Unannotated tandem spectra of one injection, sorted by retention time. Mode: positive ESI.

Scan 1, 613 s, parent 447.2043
peak 141.097 / 5
peak 289.203 / 7
peak 335.136 / 3
peak 353.188 / 56
peak 391.154 / 100
peak 429.325 / 5
peak 430.403 / 5
peak 431.058 / 4

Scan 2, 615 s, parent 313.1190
peak 83.089 / 27
peak 149.012 / 21
peak 174.957 / 28
peak 183.089 / 29
peak 205.157 / 76
peak 253.259 / 23
peak 257.022 / 100
peak 268.216 / 19
peak 295.282 / 85
peak 296.230 / 72

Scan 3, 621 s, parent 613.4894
peak 318.309 / 19
peak 355.119 / 16
peak 356.201 / 35
peak 357.159 / 30
peak 358.129 / 46
peak 527.302 / 20
peak 568.475 / 7
peak 577.589 / 63
peak 595.566 / 100
peak 596.410 / 12

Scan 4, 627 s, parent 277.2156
peak 138.080 / 24
peak 165.184 / 39
peak 179.162 / 34
peak 181.047 / 14
peak 189.103 / 19
peak 199.106 / 22
peak 221.128 / 100
peak 241.260 / 13
peak 249.278 / 15
peak 259.153 / 44

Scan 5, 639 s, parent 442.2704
peak 270.296 / 25
peak 337.285 / 44
peak 342.354 / 64
peak 369.188 / 30
peak 379.263 / 100
peak 380.184 / 30
peak 384.323 / 25
peak 397.368 / 53
peak 424.354 / 87
peak 425.327 / 90

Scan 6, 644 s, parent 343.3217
peak 243.128 / 9
peak 279.248 / 21
peak 280.295 / 100
peak 294.286 / 6
peak 298.161 / 22
peak 325.267 / 49
peak 326.277 / 8

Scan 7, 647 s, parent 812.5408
peak 207.960 / 80
peak 443.380 / 5
peak 454.240 / 15
peak 605.565 / 78
peak 627.562 / 80
peak 714.578 / 44
peak 725.576 / 100
peak 789.562 / 4
peak 794.494 / 7
peak 812.550 / 34

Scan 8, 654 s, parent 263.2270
peak 109.079 / 8
peak 136.168 / 5
peak 137.080 / 8
peak 150.108 / 7
peak 154.189 / 5
peak 161.144 / 4
peak 163.145 / 16
peak 165.176 / 9
peak 175.167 / 6
peak 245.285 / 100

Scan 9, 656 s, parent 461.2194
peak 164.919 / 3
peak 297.106 / 4
peak 353.186 / 90
peak 354.104 / 3
peak 405.172 / 100
peak 415.398 / 4
peak 443.390 / 9
peak 444.351 / 10

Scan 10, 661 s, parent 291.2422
peak 150.149 / 4
peak 164.086 / 4
peak 178.986 / 4
peak 206.020 / 7
peak 221.192 / 8
peak 231.031 / 3
peak 235.123 / 13
peak 245.164 / 7
peak 273.102 / 40
peak 274.181 / 100

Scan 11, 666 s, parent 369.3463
peak 95.086 / 4
peak 135.117 / 4
peak 147.115 / 3
peak 149.045 / 8
peak 227.047 / 22
peak 256.852 / 4
peak 313.120 / 11
peak 327.077 / 100
peak 328.081 / 8
peak 369.351 / 25

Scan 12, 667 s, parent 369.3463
peak 227.011 / 17
peak 278.324 / 22
peak 281.045 / 22
peak 283.133 / 17
peak 313.099 / 100
peak 324.273 / 25
peak 325.268 / 12
peak 327.050 / 53
peak 351.259 / 63
peak 352.126 / 24

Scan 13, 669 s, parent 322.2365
peak 149.901 / 12
peak 151.149 / 13
peak 213.130 / 14
peak 233.076 / 11
peak 277.117 / 10
peak 280.228 / 13
peak 290.285 / 31
peak 304.169 / 66
peak 305.343 / 54
peak 322.232 / 100

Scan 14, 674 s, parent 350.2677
peak 101.927 / 5
peak 128.954 / 5
peak 175.016 / 5
peak 243.208 / 6
peak 261.224 / 7
peak 279.231 / 16
peak 295.030 / 6
peak 320.261 / 5
peak 333.274 / 7
peak 350.263 / 100

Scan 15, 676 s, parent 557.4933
peak 128.953 / 5
peak 160.824 / 2
peak 177.825 / 3
peak 276.173 / 2
peak 310.733 / 3
peak 505.437 / 7
peak 522.460 / 5
peak 523.441 / 29
peak 540.470 / 31
peak 557.494 / 100

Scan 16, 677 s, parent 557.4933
peak 278.323 / 6
peak 385.374 / 6
peak 499.422 / 6
peak 521.883 / 13
peak 522.562 / 20
peak 523.467 / 12
peak 539.378 / 48
peak 540.422 / 100
peak 541.228 / 8
peak 548.983 / 11

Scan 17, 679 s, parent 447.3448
peak 85.077 / 12
peak 99.120 / 16
peak 141.037 / 73
peak 289.163 / 100
peak 307.234 / 41
peak 358.987 / 21
peak 402.213 / 53
peak 429.325 / 47
peak 430.291 / 35
peak 431.160 / 46

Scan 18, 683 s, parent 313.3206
peak 130.086 / 5
peak 142.116 / 100
peak 172.121 / 99
peak 201.190 / 4
peak 295.184 / 9
peak 296.278 / 4

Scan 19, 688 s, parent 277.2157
peak 134.969 / 12
peak 165.131 / 15
peak 167.068 / 13
peak 207.112 / 21
peak 221.235 / 28
peak 235.174 / 12
peak 241.245 / 21
peak 242.224 / 17
peak 259.214 / 50
peak 260.214 / 100

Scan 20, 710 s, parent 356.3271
peak 104.025 / 6
peak 171.009 / 7
peak 238.292 / 7
peak 250.170 / 10
peak 293.206 / 8
peak 300.143 / 10
peak 311.219 / 100
peak 318.270 / 36
peak 338.125 / 53
peak 339.140 / 28

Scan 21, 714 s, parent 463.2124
peak 94.933 / 4
peak 95.085 / 6
peak 128.954 / 17
peak 164.921 / 9
peak 190.239 / 4
peak 197.022 / 5
peak 307.066 / 4
peak 396.822 / 4
peak 438.470 / 4
peak 463.219 / 100

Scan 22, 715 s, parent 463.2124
peak 164.807 / 12
peak 197.043 / 18
peak 326.944 / 13
peak 400.349 / 15
peak 405.316 / 13
peak 417.451 / 20
peak 418.374 / 19
peak 445.516 / 82
peak 446.268 / 100
peak 454.370 / 20

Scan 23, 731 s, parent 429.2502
peak 98.984 / 100
peak 149.045 / 8
peak 208.953 / 20
peak 341.017 / 9
peak 359.028 / 15

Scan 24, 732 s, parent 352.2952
peak 108.038 / 4
peak 149.127 / 5
peak 193.064 / 20
peak 194.068 / 25
peak 234.064 / 7
peak 260.078 / 7
peak 270.242 / 15
peak 277.085 / 23
peak 278.089 / 100
peak 316.221 / 6

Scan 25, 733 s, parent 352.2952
peak 275.172 / 9
peak 277.016 / 35
peak 278.058 / 100
peak 289.098 / 11
peak 294.265 / 18
peak 296.034 / 12
peak 307.186 / 8
peak 334.242 / 10
peak 335.260 / 14
peak 352.295 / 36

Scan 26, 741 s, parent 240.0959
peak 180.114 / 5
peak 195.124 / 10
peak 209.011 / 28
peak 222.035 / 100
peak 223.066 / 4

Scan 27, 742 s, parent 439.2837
peak 231.183 / 5
peak 333.254 / 3
peak 351.318 / 6
peak 369.328 / 3
peak 393.310 / 8
peak 411.263 / 10
peak 421.280 / 100
peak 422.342 / 3

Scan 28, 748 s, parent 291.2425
peak 246.250 / 5
peak 273.285 / 46
peak 274.138 / 100

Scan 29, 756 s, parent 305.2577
peak 207.137 / 2
peak 221.214 / 2
peak 234.985 / 2
peak 249.268 / 2
peak 259.215 / 2
peak 260.233 / 3
peak 270.230 / 3
peak 287.238 / 18
peak 288.204 / 19
peak 305.257 / 100

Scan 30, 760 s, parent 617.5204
peak 128.953 / 8
peak 280.258 / 10
peak 302.232 / 12
peak 320.242 / 100
peak 325.750 / 6
peak 350.845 / 7
peak 581.488 / 53
peak 586.631 / 6
peak 599.500 / 24
peak 606.965 / 6

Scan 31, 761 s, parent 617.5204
peak 320.173 / 29
peak 519.473 / 5
peak 531.919 / 4
peak 533.111 / 5
peak 537.282 / 3
peak 559.250 / 4
peak 581.580 / 65
peak 599.484 / 100
peak 600.551 / 40
peak 617.524 / 41

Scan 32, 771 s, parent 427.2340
peak 111.043 / 4
peak 128.934 / 23
peak 141.165 / 3
peak 268.246 / 3
peak 269.167 / 100
peak 287.243 / 27
peak 342.193 / 33
peak 409.269 / 8

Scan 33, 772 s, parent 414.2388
peak 269.251 / 21
peak 313.184 / 28
peak 336.162 / 47
peak 351.268 / 27
peak 352.189 / 46
peak 354.166 / 37
peak 358.233 / 40
peak 369.204 / 100
peak 396.232 / 79
peak 397.424 / 28

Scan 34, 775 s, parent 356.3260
peak 211.178 / 16
peak 268.025 / 17
peak 269.082 / 23
peak 293.314 / 16
peak 296.232 / 23
peak 311.199 / 100
peak 318.304 / 46
peak 320.255 / 19
peak 338.317 / 56
peak 339.352 / 36

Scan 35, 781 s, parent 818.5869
peak 261.199 / 6
peak 319.046 / 6
peak 465.429 / 4
peak 615.421 / 4
peak 633.609 / 100
peak 720.808 / 6
peak 733.475 / 4
peak 760.299 / 4
peak 800.693 / 21
peak 801.673 / 17

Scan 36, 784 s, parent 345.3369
peak 137.918 / 22
peak 150.052 / 14
peak 220.980 / 19
peak 232.132 / 30
peak 233.993 / 18
peak 246.145 / 100
peak 298.215 / 48
peak 339.233 / 16

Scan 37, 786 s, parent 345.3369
peak 280.320 / 11
peak 281.277 / 24
peak 282.281 / 100
peak 298.280 / 3
peak 327.364 / 8

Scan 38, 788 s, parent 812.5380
peak 207.913 / 68
peak 515.279 / 6
peak 605.611 / 68
peak 627.583 / 66
peak 645.702 / 6
peak 714.545 / 64
peak 725.516 / 100
peak 769.239 / 6
peak 794.509 / 11
peak 795.612 / 7

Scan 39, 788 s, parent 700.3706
peak 283.109 / 3
peak 313.119 / 8
peak 369.181 / 23
peak 487.128 / 4
peak 543.189 / 54
peak 599.252 / 100
peak 655.315 / 60

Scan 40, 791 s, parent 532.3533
peak 319.109 / 4
peak 375.171 / 100
peak 431.234 / 79
peak 487.296 / 29
peak 532.353 / 5

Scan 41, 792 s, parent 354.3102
peak 103.078 / 100
peak 175.032 / 74
peak 267.050 / 54
peak 284.241 / 12
peak 284.886 / 29
peak 309.252 / 67
peak 318.368 / 54
peak 319.311 / 26
peak 336.222 / 62
peak 337.194 / 42

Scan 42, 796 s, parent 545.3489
peak 171.084 / 32
peak 314.023 / 21
peak 415.178 / 21
peak 447.282 / 20
peak 481.376 / 38
peak 482.515 / 22
peak 499.299 / 33
peak 527.338 / 100
peak 528.253 / 32
peak 529.078 / 20

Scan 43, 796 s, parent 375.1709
peak 263.046 / 49
peak 319.109 / 100
peak 375.171 / 54

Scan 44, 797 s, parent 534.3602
peak 375.170 / 18
peak 376.175 / 68
peak 377.177 / 87
peak 431.234 / 4
peak 432.237 / 46
peak 433.240 / 100
peak 488.303 / 6
peak 489.303 / 41
peak 534.360 / 5

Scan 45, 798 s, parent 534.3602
peak 432.317 / 8
peak 433.276 / 17
peak 488.436 / 17
peak 489.330 / 100

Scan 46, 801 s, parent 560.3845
peak 243.085 / 10
peak 291.162 / 11
peak 403.332 / 14
peak 443.017 / 18
peak 503.138 / 17
peak 515.468 / 38
peak 516.521 / 100
peak 525.404 / 15
peak 527.561 / 10
peak 543.329 / 44

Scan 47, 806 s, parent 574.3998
peak 389.184 / 7
peak 454.430 / 6
peak 485.704 / 12
peak 487.302 / 100
peak 493.129 / 7
peak 504.049 / 14
peak 516.326 / 17
peak 529.352 / 41
peak 556.304 / 18
peak 565.532 / 6

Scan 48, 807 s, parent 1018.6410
peak 531.265 / 78
peak 532.377 / 100
peak 733.239 / 6
peak 920.366 / 6
peak 922.814 / 6
peak 931.719 / 10
peak 942.324 / 7
peak 973.995 / 8
peak 991.621 / 6
peak 1018.630 / 55

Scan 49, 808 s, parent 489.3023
peak 319.109 / 7
peak 320.112 / 24
peak 321.115 / 22
peak 375.171 / 9
peak 376.174 / 64
peak 377.177 / 100
peak 432.236 / 3
peak 433.240 / 10

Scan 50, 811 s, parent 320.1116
peak 263.065 / 26
peak 264.002 / 100

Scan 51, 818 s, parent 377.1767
peak 263.046 / 21
peak 264.049 / 77
peak 265.052 / 100
peak 320.112 / 28
peak 321.115 / 82
peak 377.178 / 17

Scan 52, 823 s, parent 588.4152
peak 487.311 / 23
peak 491.246 / 13
peak 525.373 / 17
peak 527.156 / 12
peak 531.232 / 66
peak 543.138 / 27
peak 545.227 / 17
peak 553.180 / 14
peak 570.425 / 100
peak 571.379 / 40

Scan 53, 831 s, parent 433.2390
peak 98.984 / 100
peak 208.953 / 19
peak 210.950 / 27
peak 212.947 / 3
peak 244.997 / 4
peak 320.919 / 4
peak 322.916 / 4
peak 376.174 / 3
peak 377.090 / 3
peak 377.177 / 9

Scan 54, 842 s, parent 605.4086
peak 163.128 / 8
peak 247.231 / 17
peak 265.243 / 89
peak 321.296 / 12
peak 323.312 / 8
peak 531.652 / 17
peak 546.378 / 8
peak 547.470 / 100
peak 549.283 / 9
peak 587.581 / 11

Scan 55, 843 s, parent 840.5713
peak 207.949 / 9
peak 633.636 / 4
peak 655.593 / 100
peak 742.699 / 14
peak 753.608 / 14
peak 795.807 / 4
peak 823.539 / 6

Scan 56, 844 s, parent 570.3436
peak 104.107 / 5
peak 184.073 / 100
peak 185.077 / 34
peak 186.077 / 20

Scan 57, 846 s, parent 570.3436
peak 184.017 / 67
peak 184.993 / 27
peak 186.008 / 12
peak 385.363 / 11
peak 514.411 / 5
peak 551.346 / 35
peak 552.375 / 100
peak 553.474 / 3

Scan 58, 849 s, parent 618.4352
peak 133.119 / 6
peak 291.323 / 10
peak 341.846 / 6
peak 447.246 / 6
peak 478.271 / 4
peak 533.392 / 15
peak 559.392 / 8
peak 573.390 / 100
peak 600.454 / 10
peak 601.504 / 5

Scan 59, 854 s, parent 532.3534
peak 375.171 / 49
peak 376.174 / 100
peak 431.233 / 27
peak 432.237 / 93
peak 488.300 / 37

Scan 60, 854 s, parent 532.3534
peak 431.297 / 6
peak 432.260 / 20
peak 487.347 / 13
peak 488.307 / 100
peak 488.976 / 5

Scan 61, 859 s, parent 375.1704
peak 263.046 / 49
peak 319.109 / 100
peak 375.171 / 54

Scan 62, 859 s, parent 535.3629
peak 319.098 / 6
peak 320.108 / 8
peak 321.116 / 13
peak 322.118 / 8
peak 376.174 / 35
peak 377.178 / 100
peak 378.180 / 88
peak 433.239 / 18
peak 434.243 / 30
peak 490.305 / 6

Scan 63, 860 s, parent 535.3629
peak 432.269 / 3
peak 433.242 / 11
peak 434.240 / 18
peak 489.295 / 24
peak 490.279 / 100

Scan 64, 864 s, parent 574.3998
peak 389.350 / 23
peak 403.334 / 16
peak 431.311 / 11
peak 487.340 / 89
peak 511.365 / 9
peak 528.638 / 6
peak 529.478 / 100
peak 538.484 / 6
peak 556.354 / 10
peak 565.381 / 8

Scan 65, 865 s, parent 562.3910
peak 334.293 / 37
peak 431.215 / 22
peak 475.371 / 28
peak 487.494 / 100
peak 488.432 / 45
peak 489.452 / 51
peak 498.067 / 23
peak 499.453 / 39
peak 543.805 / 37
peak 545.337 / 36

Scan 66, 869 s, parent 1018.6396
peak 509.034 / 3
peak 531.384 / 100
peak 532.411 / 95
peak 550.559 / 4
peak 676.540 / 4
peak 753.542 / 4
peak 972.724 / 5
peak 975.651 / 3
peak 1001.800 / 6

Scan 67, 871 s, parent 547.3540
peak 129.059 / 5
peak 133.085 / 6
peak 184.073 / 100
peak 185.077 / 49
peak 186.077 / 50
peak 187.079 / 6
peak 318.872 / 5
peak 375.154 / 6
peak 376.173 / 9
peak 391.742 / 5

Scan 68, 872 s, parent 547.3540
peak 184.083 / 42
peak 185.050 / 80
peak 186.112 / 20
peak 311.307 / 16
peak 484.559 / 13
peak 487.350 / 18
peak 488.360 / 19
peak 529.467 / 100
peak 530.514 / 42
peak 538.545 / 12

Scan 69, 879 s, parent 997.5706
peak 509.375 / 50
peak 510.349 / 100
peak 511.377 / 95
peak 568.474 / 5
peak 861.298 / 5
peak 910.692 / 13
peak 911.750 / 11
peak 941.108 / 6
peak 971.913 / 6
peak 980.721 / 13

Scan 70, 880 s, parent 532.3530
peak 319.110 / 4
peak 375.172 / 100
peak 431.234 / 83
peak 487.297 / 31
peak 532.354 / 6

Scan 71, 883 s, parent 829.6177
peak 531.480 / 48
peak 644.740 / 100
peak 693.279 / 47
peak 742.562 / 55
peak 768.612 / 22
peak 770.451 / 20
peak 784.967 / 25
peak 786.079 / 28
peak 798.493 / 22
peak 811.789 / 53

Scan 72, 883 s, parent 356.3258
peak 133.027 / 5
peak 175.997 / 5
peak 221.195 / 5
peak 285.011 / 16
peak 286.009 / 40
peak 320.255 / 100
peak 335.795 / 5
peak 342.004 / 5

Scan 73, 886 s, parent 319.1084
peak 263.046 / 100
peak 319.109 / 36

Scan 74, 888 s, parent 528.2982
peak 385.273 / 21
peak 386.276 / 19
peak 387.280 / 100

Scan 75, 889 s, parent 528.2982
peak 341.208 / 32
peak 377.006 / 100
peak 387.345 / 86
peak 510.181 / 61

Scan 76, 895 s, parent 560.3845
peak 177.043 / 44
peak 382.236 / 28
peak 441.395 / 27
peak 485.368 / 36
peak 487.350 / 100
peak 488.417 / 29
peak 502.546 / 35
peak 515.401 / 52
peak 542.454 / 40
peak 543.396 / 32

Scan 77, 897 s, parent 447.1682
peak 259.070 / 8
peak 391.097 / 100

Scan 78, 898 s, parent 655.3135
peak 181.026 / 12
peak 227.046 / 4
peak 283.109 / 12
peak 313.120 / 35
peak 369.182 / 48
peak 487.128 / 14
peak 543.190 / 100
peak 570.256 / 12
peak 599.253 / 80
peak 655.315 / 20

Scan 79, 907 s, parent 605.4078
peak 247.225 / 11
peak 265.226 / 39
peak 267.262 / 11
peak 531.671 / 8
peak 544.388 / 7
peak 546.578 / 18
peak 547.345 / 100
peak 548.032 / 8
peak 570.423 / 6
peak 587.543 / 22

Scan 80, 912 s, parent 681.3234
peak 194.974 / 100
peak 496.474 / 8
peak 570.342 / 4
peak 583.419 / 4
peak 605.417 / 4
peak 620.332 / 7
peak 621.336 / 4
peak 623.595 / 4
peak 663.617 / 30
peak 664.507 / 14

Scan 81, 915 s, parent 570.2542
peak 183.985 / 19
peak 185.059 / 4
peak 509.231 / 98
peak 510.292 / 4
peak 513.314 / 5
peak 514.240 / 8
peak 551.362 / 100
peak 552.349 / 24

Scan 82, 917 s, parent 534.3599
peak 263.044 / 3
peak 375.169 / 17
peak 376.174 / 75
peak 377.177 / 94
peak 431.231 / 5
peak 432.237 / 47
peak 433.240 / 100
peak 488.299 / 5
peak 489.302 / 46
peak 534.361 / 7

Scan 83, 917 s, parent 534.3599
peak 432.299 / 9
peak 433.259 / 19
peak 488.409 / 20
peak 489.311 / 100

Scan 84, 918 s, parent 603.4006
peak 265.317 / 21
peak 321.253 / 20
peak 491.200 / 21
peak 529.577 / 26
peak 543.229 / 51
peak 544.599 / 33
peak 547.085 / 100
peak 560.148 / 16
peak 561.374 / 24
peak 594.350 / 19

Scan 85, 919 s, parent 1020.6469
peak 511.433 / 86
peak 532.362 / 100
peak 534.350 / 82
peak 700.354 / 37
peak 964.690 / 66
peak 971.917 / 52
peak 972.671 / 55

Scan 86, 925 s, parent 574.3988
peak 389.302 / 100
peak 403.258 / 3
peak 431.401 / 13
peak 455.368 / 5
peak 469.257 / 6
peak 487.303 / 92
peak 529.373 / 44
peak 556.404 / 26
peak 557.283 / 5
peak 563.442 / 4

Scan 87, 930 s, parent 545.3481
peak 104.107 / 58
peak 105.110 / 8
peak 184.073 / 100
peak 185.077 / 15
peak 319.085 / 3
peak 376.160 / 4
peak 431.221 / 6
peak 504.323 / 4
peak 527.333 / 5
peak 545.340 / 9

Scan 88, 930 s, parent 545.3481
peak 184.012 / 43
peak 185.026 / 3
peak 526.357 / 100
peak 527.399 / 74

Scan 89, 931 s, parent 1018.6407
peak 531.276 / 100
peak 532.353 / 78
peak 532.960 / 6
peak 707.722 / 3
peak 1001.786 / 9

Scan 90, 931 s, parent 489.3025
peak 319.108 / 10
peak 320.113 / 21
peak 321.114 / 21
peak 375.169 / 11
peak 376.175 / 56
peak 377.177 / 100
peak 433.240 / 9

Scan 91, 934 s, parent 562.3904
peak 311.098 / 6
peak 399.437 / 6
peak 451.212 / 30
peak 452.238 / 100
peak 488.159 / 7
peak 501.268 / 26
peak 504.507 / 7
peak 517.354 / 18
peak 544.605 / 9
peak 545.702 / 6

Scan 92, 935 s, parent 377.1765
peak 263.047 / 3
peak 264.050 / 11
peak 265.052 / 15
peak 319.108 / 3
peak 320.112 / 26
peak 321.115 / 74
peak 377.178 / 100

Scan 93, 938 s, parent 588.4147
peak 485.286 / 100
peak 501.413 / 27
peak 525.479 / 37
peak 527.188 / 58
peak 528.460 / 22
peak 531.298 / 37
peak 543.387 / 36
peak 570.387 / 69
peak 571.437 / 40
peak 579.583 / 16

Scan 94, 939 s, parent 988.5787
peak 502.378 / 40
peak 683.346 / 36
peak 803.510 / 67
peak 887.778 / 42
peak 891.409 / 42
peak 901.651 / 56
peak 903.668 / 100
peak 905.216 / 40
peak 928.621 / 38
peak 969.902 / 61

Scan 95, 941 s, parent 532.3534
peak 319.109 / 4
peak 375.171 / 100
peak 431.234 / 77
peak 487.296 / 28
peak 532.353 / 5

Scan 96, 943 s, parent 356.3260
peak 142.158 / 5
peak 160.156 / 5
peak 172.169 / 11
peak 224.926 / 5
peak 227.175 / 28
peak 285.011 / 12
peak 286.008 / 17
peak 313.322 / 16
peak 320.255 / 100

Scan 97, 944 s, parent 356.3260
peak 227.209 / 4
peak 233.119 / 7
peak 245.206 / 4
peak 264.202 / 5
peak 266.746 / 7
peak 268.020 / 6
peak 320.296 / 100
peak 321.165 / 4
peak 338.126 / 3
peak 339.344 / 5

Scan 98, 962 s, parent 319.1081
peak 208.945 / 3
peak 263.041 / 100
peak 282.301 / 5
peak 300.289 / 18
peak 301.283 / 9

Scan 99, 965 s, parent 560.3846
peak 425.258 / 6
peak 487.333 / 6
peak 497.440 / 32
peak 499.252 / 12
peak 501.468 / 4
peak 502.320 / 100
peak 503.104 / 4
peak 515.485 / 5
peak 542.431 / 17
peak 543.401 / 29

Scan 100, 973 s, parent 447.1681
peak 141.135 / 7
peak 176.982 / 7
peak 215.141 / 13
peak 223.089 / 13
peak 259.006 / 20
peak 271.267 / 7
peak 279.140 / 21
peak 289.151 / 9
peak 335.077 / 50
peak 391.072 / 100

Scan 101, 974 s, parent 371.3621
peak 129.005 / 19
peak 147.052 / 18
peak 241.152 / 22
peak 259.174 / 72
peak 280.243 / 10
peak 308.270 / 21
peak 326.283 / 28
peak 329.093 / 8
peak 353.262 / 19
peak 355.050 / 100

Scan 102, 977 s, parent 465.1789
peak 212.898 / 9
peak 259.032 / 14
peak 331.288 / 5
peak 387.170 / 68
peak 409.142 / 48
peak 420.363 / 9
peak 433.160 / 100
peak 433.879 / 5
peak 447.313 / 11
peak 448.219 / 12

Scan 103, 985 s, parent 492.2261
peak 319.186 / 4
peak 447.181 / 100
peak 474.351 / 9

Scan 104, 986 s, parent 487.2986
peak 121.064 / 51
peak 133.086 / 68
peak 165.091 / 57
peak 166.094 / 26
peak 209.116 / 23
peak 291.232 / 12
peak 292.231 / 13
peak 315.179 / 100
peak 316.183 / 61
peak 375.171 / 52

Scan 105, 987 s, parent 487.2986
peak 315.164 / 26
peak 316.225 / 10
peak 375.162 / 9
peak 431.248 / 70
peak 441.288 / 100
peak 442.329 / 71

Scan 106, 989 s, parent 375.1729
peak 263.046 / 47
peak 319.109 / 100
peak 375.171 / 52

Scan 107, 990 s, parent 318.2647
peak 98.984 / 9
peak 155.027 / 3
peak 236.121 / 4
peak 263.046 / 100
peak 264.273 / 5
peak 282.279 / 42
peak 300.289 / 41
peak 302.168 / 8
peak 302.247 / 9
peak 307.936 / 4

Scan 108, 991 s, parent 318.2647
peak 208.993 / 6
peak 255.160 / 5
peak 260.223 / 5
peak 262.997 / 81
peak 273.278 / 56
peak 273.949 / 5
peak 282.318 / 27
peak 300.374 / 100
peak 301.253 / 11
peak 302.118 / 7

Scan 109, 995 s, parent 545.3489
peak 104.107 / 29
peak 110.984 / 5
peak 174.176 / 7
peak 184.073 / 100
peak 185.077 / 15
peak 192.049 / 6
peak 201.000 / 6
peak 401.076 / 6
peak 447.168 / 6
peak 477.973 / 6

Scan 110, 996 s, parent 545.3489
peak 183.986 / 51
peak 409.050 / 10
peak 460.048 / 16
peak 482.306 / 10
peak 485.253 / 28
peak 499.424 / 19
peak 500.815 / 18
peak 526.421 / 60
peak 527.396 / 100
peak 528.471 / 11

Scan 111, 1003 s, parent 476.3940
peak 413.307 / 100
peak 431.306 / 87
peak 458.166 / 5
peak 459.300 / 9
peak 476.390 / 44

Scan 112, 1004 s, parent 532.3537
peak 319.109 / 4
peak 375.171 / 100
peak 431.234 / 83
peak 487.296 / 30
peak 532.354 / 5

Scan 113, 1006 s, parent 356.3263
peak 116.866 / 11
peak 128.954 / 42
peak 220.839 / 11
peak 285.010 / 43
peak 286.008 / 100
peak 287.008 / 43
peak 330.674 / 12

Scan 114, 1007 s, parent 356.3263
peak 203.209 / 22
peak 268.050 / 21
peak 269.034 / 14
peak 293.268 / 22
peak 310.235 / 21
peak 311.107 / 69
peak 314.132 / 21
peak 320.111 / 24
peak 338.263 / 100
peak 339.205 / 26

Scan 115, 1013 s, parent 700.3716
peak 283.109 / 4
peak 313.119 / 11
peak 369.182 / 21
peak 459.246 / 7
peak 487.129 / 4
peak 518.319 / 3
peak 543.189 / 62
peak 599.252 / 100
peak 655.315 / 47

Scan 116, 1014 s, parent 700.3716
peak 599.293 / 23
peak 624.321 / 5
peak 655.363 / 100

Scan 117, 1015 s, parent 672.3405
peak 243.203 / 16
peak 518.391 / 47
peak 569.190 / 14
peak 572.505 / 12
peak 573.750 / 29
peak 574.587 / 56
peak 583.334 / 19
peak 627.443 / 36
peak 654.526 / 70
peak 655.617 / 100

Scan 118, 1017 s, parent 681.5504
peak 212.185 / 27
peak 259.226 / 21
peak 276.284 / 29
peak 277.208 / 28
peak 282.264 / 62
peak 294.220 / 100
peak 519.445 / 48
peak 605.562 / 33
peak 623.617 / 73
peak 663.406 / 28

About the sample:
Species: Mus musculus
MS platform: LTQ Orbitrap Velos
Material: brain cortex
Strain: C57BL/6J
Extract: MPLEx chloroform/methanol, lipid phase
Treatment: mock (PBS)
Time: 1 days
Method: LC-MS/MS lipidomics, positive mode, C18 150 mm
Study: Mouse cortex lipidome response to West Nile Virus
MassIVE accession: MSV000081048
